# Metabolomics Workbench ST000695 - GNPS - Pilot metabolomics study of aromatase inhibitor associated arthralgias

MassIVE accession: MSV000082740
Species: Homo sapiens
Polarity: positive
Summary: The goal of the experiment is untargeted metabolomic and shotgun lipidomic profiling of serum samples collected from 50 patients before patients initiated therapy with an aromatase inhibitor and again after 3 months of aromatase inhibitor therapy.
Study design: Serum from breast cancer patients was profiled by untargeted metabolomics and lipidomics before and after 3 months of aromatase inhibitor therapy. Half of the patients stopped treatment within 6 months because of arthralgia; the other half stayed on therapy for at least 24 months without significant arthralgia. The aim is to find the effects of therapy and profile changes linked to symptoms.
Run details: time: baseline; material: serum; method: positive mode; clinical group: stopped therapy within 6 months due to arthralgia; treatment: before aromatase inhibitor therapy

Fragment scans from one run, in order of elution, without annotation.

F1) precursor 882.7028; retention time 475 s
s (33-100%): 824.6505
m (8-33%): 184.0738; 882.7083
w (0-8%): 822.6616; 824.7220; 830.6437

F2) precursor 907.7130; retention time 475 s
s (33-100%): 849.6548
m (8-33%): 184.0753; 848.6523
w (0-8%): 825.6400; 849.6055

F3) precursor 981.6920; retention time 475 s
s (33-100%): 787.6672
m (8-33%): 184.0732; 981.6965

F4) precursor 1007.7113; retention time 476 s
s (33-100%): 813.6819
m (8-33%): 184.0734; 1007.7085

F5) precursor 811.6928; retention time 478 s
s (33-100%): 184.0736; 631.6183; 793.6727
m (8-33%): 264.2684; 265.2724; 613.6097; 752.5813; 787.6682; 809.6489
w (0-8%): 628.5891; 630.6184; 649.6320; 750.5734; 776.5912

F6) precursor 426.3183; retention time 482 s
s (33-100%): 426.3187
m (8-33%): 162.9477; 409.2832; 417.3141
w (0-8%): 101.0608; 136.9308; 180.9563; 217.1418; 222.0208; 240.0318; 264.2723; 409.2410; 409.3099; 409.3580

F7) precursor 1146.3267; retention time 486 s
s (33-100%): 1146.3221
m (8-33%): 355.0699; 371.1009; 429.0889; 445.1175; 1111.3005
w (0-8%): 267.0057; 281.0520; 297.0845; 341.0144; 503.1040; 519.1378; 835.6591; 1111.2683

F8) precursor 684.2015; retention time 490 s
s (33-100%): 684.2000
m (8-33%): 341.0182; 355.0688; 429.0892
w (0-8%): 73.0483; 147.0666; 207.0330; 221.0850; 225.0394; 266.9985; 281.0511; 295.1023; 359.0305; 400.9832

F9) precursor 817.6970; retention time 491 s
s (33-100%): 184.0735; 759.5741
m (8-33%): 185.0763
w (0-8%): 186.0792; 195.0357; 758.5685

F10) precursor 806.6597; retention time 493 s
s (33-100%): 184.0735; 806.6658
m (8-33%): 623.4982; 747.4942; 748.5954; 788.6584; 802.6808
w (0-8%): 491.3839; 695.3142; 747.5906; 748.6331; 789.6725; 801.7014; 803.9515

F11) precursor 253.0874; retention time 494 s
s (33-100%): 59.0632; 116.9682; 195.0367
m (8-33%): 253.0902
w (0-8%): 134.9776; 152.9890

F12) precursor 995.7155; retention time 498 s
s (33-100%): 801.6841
m (8-33%): 184.0738; 995.7082

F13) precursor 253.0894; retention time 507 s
s (33-100%): 59.0632; 116.9684; 195.0363
m (8-33%): 253.0913
w (0-8%): 88.9369; 114.9527; 134.9784; 152.9895

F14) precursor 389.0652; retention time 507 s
s (33-100%): 195.0360
m (8-33%): 116.9682; 371.0527
w (0-8%): 134.9782; 389.0627

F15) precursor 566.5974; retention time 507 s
s (33-100%): 59.0621; 372.0552; 566.5969
m (8-33%): 531.5474; 549.5554
w (0-8%): 116.9650; 195.0288; 196.0462; 267.2743; 371.0455; 372.0768; 476.3214; 531.4530; 549.5204

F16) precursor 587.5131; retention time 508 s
s (33-100%): 59.0629; 587.5142
m (8-33%): 552.4880
w (0-8%): 181.0833; 195.0342; 195.0451; 217.0164; 353.2430; 393.2889; 552.4299; 570.4152

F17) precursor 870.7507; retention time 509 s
s (33-100%): 870.7483
m (8-33%): 794.6818; 812.6194
w (0-8%): 59.0629; 184.0725; 264.2703; 632.6337; 810.6440; 811.5916; 812.6799; 816.7123; 834.6730; 837.6913; 866.6064

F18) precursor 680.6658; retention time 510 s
s (33-100%): 680.6660
m (8-33%): 59.0628; 663.4548
w (0-8%): 264.2695; 439.2054; 495.2662; 551.3309; 604.5996; 607.3917; 622.6241; 662.6502; 678.4835

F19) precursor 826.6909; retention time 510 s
s (33-100%): 184.0724; 815.7004
m (8-33%): 467.3720; 493.3835; 646.6492; 778.6122; 791.6752; 808.7076
w (0-8%): 577.5250; 628.6527; 654.6136; 654.6363; 767.6096; 816.7010

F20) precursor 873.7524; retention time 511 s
s (33-100%): 815.6978
m (8-33%): 184.0737; 873.7531

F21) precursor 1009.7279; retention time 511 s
s (33-100%): 815.6960
m (8-33%): 184.0730; 1009.7253

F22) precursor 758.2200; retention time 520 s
s (33-100%): 758.2174
m (8-33%): 281.0506; 429.0878; 503.1077
w (0-8%): 147.0655; 184.0722; 221.0820; 299.0606; 326.9654; 341.0172; 355.0712; 359.0304; 415.0373; 755.8177

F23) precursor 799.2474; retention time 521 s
s (33-100%): 411.0438; 799.2449
m (8-33%): 59.0627; 217.0177; 605.0753
w (0-8%): 184.0733; 393.0388; 587.0587; 760.5582; 760.5913; 779.6074; 780.5338; 781.5573; 782.5499

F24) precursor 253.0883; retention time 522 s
s (33-100%): 59.0627; 116.9680; 195.0357
m (8-33%): 253.0885
w (0-8%): 88.9374; 114.9518; 134.9788; 152.9889

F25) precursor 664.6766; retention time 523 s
s (33-100%): 646.6402
m (8-33%): 265.2691; 278.2790; 628.6204; 647.6655
w (0-8%): 59.0619; 264.2703; 279.2848; 280.2893; 282.2765; 552.3267; 629.5477; 645.6292; 647.5494

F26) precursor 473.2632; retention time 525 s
s (33-100%): 195.0365; 473.2622
m (8-33%): 59.0623; 237.0827; 279.0919
w (0-8%): 59.0731; 116.9682; 201.0289; 232.9762; 390.9612; 413.3081

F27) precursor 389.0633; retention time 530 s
s (33-100%): 195.0362
m (8-33%): 116.9680; 371.0543
w (0-8%): 134.9782; 152.9897; 389.0659

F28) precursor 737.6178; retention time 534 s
s (33-100%): 737.6151
m (8-33%): 620.6310; 632.6316; 638.6387; 702.5756; 720.5823
w (0-8%): 59.0629; 195.0283; 264.2669; 284.2994; 632.6011; 650.6439; 669.2194; 684.5634

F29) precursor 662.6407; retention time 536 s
s (33-100%): 644.6336; 662.6373
m (8-33%): 262.2550; 626.6202
w (0-8%): 250.2489; 264.2652; 278.2847; 280.2661; 282.2827; 290.2847

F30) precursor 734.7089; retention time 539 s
s (33-100%): 734.7118
m (8-33%): 184.0722
w (0-8%): 59.0624; 369.3513; 385.0064; 437.3549; 437.3742; 609.2592; 635.6461; 658.6576; 674.6184; 693.3351; 699.6259; 717.5986

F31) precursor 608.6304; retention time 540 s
s (33-100%): 608.6327
m (8-33%): 268.3006; 590.6277
w (0-8%): 195.0314; 268.2729; 286.3085; 324.3337; 340.3605; 590.6036; 590.6591; 591.3818; 591.5586; 591.5818; 606.6819

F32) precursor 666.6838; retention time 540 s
s (33-100%): 666.6813
m (8-33%): 59.0631; 648.6607
w (0-8%): 265.2705; 279.2906; 311.3041; 369.3412; 369.3577; 607.5652; 648.6107; 648.6387; 649.2933; 649.5739; 649.6470

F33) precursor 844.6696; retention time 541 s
s (33-100%): 195.0359; 844.6763
m (8-33%): 786.6010
w (0-8%): 116.9684; 184.0734; 632.6328

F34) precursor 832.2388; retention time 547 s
s (33-100%): 832.2371
m (8-33%): 355.0704
w (0-8%): 184.0726; 185.0747; 221.0821; 281.0530; 295.1050; 299.0629; 341.0177; 415.0372; 429.0901; 503.1066; 577.1311; 773.4910

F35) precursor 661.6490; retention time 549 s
s (33-100%): 626.6135
m (8-33%): 346.3366; 360.3514; 661.6463
w (0-8%): 644.6127

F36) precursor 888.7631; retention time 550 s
s (33-100%): 853.7225; 888.7559
m (8-33%): 575.4989; 597.4814; 830.7011
w (0-8%): 571.4734; 573.4877; 577.5180; 589.4804; 590.4878; 591.4863; 601.5128; 835.7071; 871.7214

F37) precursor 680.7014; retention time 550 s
s (33-100%): 607.3909; 663.4544; 680.6993
m (8-33%): 369.3540; 495.2637; 551.3287; 662.6706
w (0-8%): 59.0631; 367.3335; 439.2029; 645.5598; 663.5508

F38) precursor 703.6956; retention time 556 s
s (33-100%): 703.6945
m (8-33%): 640.6263
w (0-8%): 184.0728; 263.2742; 281.2781; 335.2152; 360.3508; 615.4655; 640.6716

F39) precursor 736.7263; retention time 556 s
s (33-100%): 439.3773; 491.4048; 736.7228
m (8-33%): 437.3562; 463.3740; 465.3906; 493.4261; 519.4447; 521.4438; 521.4671; 547.4452; 547.4731; 575.4841; 701.5687

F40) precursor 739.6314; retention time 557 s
s (33-100%): 680.6275; 739.6313
m (8-33%): 59.0622; 681.6103; 681.6260; 704.5630; 704.6698; 722.5940
w (0-8%): 59.9215; 80.9519; 439.3693; 441.3699; 465.4041

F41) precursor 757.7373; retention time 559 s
s (33-100%): 100.1124; 757.7443
m (8-33%): 697.5871
w (0-8%): 83.0865; 184.0739; 337.2403; 338.2457; 355.2532; 356.2554; 398.2952; 696.5881

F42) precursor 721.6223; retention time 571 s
s (33-100%): 721.6173
m (8-33%): 59.0615
w (0-8%): 116.9675; 184.0667; 579.5295; 580.5365; 580.5747

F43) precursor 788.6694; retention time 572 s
s (33-100%): 788.6655
m (8-33%): 184.0730; 573.4850
w (0-8%): 185.0756; 489.3919; 491.4084; 493.4287; 515.4067; 517.4255; 547.4703; 575.5046; 601.5206; 770.7341; 771.6478

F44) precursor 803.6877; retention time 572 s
s (33-100%): 803.6837
m (8-33%): 184.0722; 522.5188; 523.5246
w (0-8%): 59.0630; 185.0765; 506.4287; 520.5154; 521.5090; 541.5258; 611.8740; 785.7382; 785.7634; 786.6504

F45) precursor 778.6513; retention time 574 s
s (33-100%): 743.6221
m (8-33%): 221.0479; 237.0428; 473.3322; 491.3387; 761.6345
w (0-8%): 193.0173; 461.2992; 479.3062; 489.3229; 576.5015; 577.5018; 725.6138; 731.5858

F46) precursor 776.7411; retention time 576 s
s (33-100%): 575.5038; 758.7372
m (8-33%): 264.2691; 477.3879; 479.4058; 502.5010; 503.4079
w (0-8%): 505.4217; 519.4412; 522.5218; 547.4683; 561.4893; 577.5233; 759.6470

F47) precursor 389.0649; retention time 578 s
s (33-100%): 195.0363
m (8-33%): 116.9682; 371.0543
w (0-8%): 134.9778; 389.0674

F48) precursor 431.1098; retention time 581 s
s (33-100%): 195.0361; 237.0830
m (8-33%): 116.9680
w (0-8%): 134.9773; 431.1089

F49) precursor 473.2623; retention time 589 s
s (33-100%): 195.0354; 237.0827; 279.0962; 473.2621
m (8-33%): 59.0622; 116.9654
w (0-8%): 118.9864

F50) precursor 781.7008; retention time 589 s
s (33-100%): 781.6974
m (8-33%): 59.0631; 722.4864; 746.6161
w (0-8%): 184.0752; 509.4435; 510.4537; 576.5137; 578.5137; 580.5547; 598.4797; 598.4963; 722.4603; 764.6334

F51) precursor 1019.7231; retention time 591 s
s (33-100%): 195.0356; 1019.7223
m (8-33%): 874.6956
w (0-8%): 116.9675; 899.7389; 934.6274; 959.6471

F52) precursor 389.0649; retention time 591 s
s (33-100%): 195.0356
m (8-33%): 116.9677; 371.0546
w (0-8%): 134.9783; 389.0652

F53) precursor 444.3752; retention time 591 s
s (33-100%): 427.3090
m (8-33%): 185.1175; 250.1743; 277.2095; 315.1783; 427.2862; 444.3695
w (0-8%): 59.0611; 59.0739; 195.0401

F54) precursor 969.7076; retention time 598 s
s (33-100%): 195.0361; 624.5032
m (8-33%): 623.5007; 648.5048; 650.5244; 887.7224; 952.7546
w (0-8%): 116.9674; 143.1175; 621.4847; 647.5063; 698.5095; 823.6763; 849.6767

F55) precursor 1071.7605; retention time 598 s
s (33-100%): 195.0359; 1071.7546
w (0-8%): 116.9667; 844.7310; 849.7017; 877.7623

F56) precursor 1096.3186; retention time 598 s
s (33-100%): 1096.3218
w (0-8%): 59.0626; 184.0721; 195.0309; 195.0372; 195.0443; 819.7069; 823.6857; 901.6906; 901.7386; 926.7316; 1030.8290

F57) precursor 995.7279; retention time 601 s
s (33-100%): 195.0362
m (8-33%): 649.5189; 650.5212
w (0-8%): 116.9675; 647.5127; 648.4921; 698.5324; 801.6643; 850.7053; 875.7247; 885.6677; 885.7036; 978.7446; 978.7756

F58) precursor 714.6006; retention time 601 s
s (33-100%): 369.3518; 714.6055
m (8-33%): 367.3357; 385.3474
w (0-8%): 147.1167; 159.1164; 161.1313; 175.1485; 215.1764; 243.2112; 259.2458; 287.2738

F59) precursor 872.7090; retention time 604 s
s (33-100%): 573.4847; 574.4910; 575.4955; 576.5062; 577.5095; 598.4907; 599.4966; 600.5070; 601.5100; 855.7344
m (8-33%): 572.4739; 597.4873; 837.7198
w (0-8%): 603.5255

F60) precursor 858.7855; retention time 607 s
s (33-100%): 561.4870; 599.5035; 841.7288
m (8-33%): 559.4725; 563.5038; 573.4882; 587.5037
w (0-8%): 263.2377; 575.5031; 585.4869; 601.5172; 823.7175; 855.9966
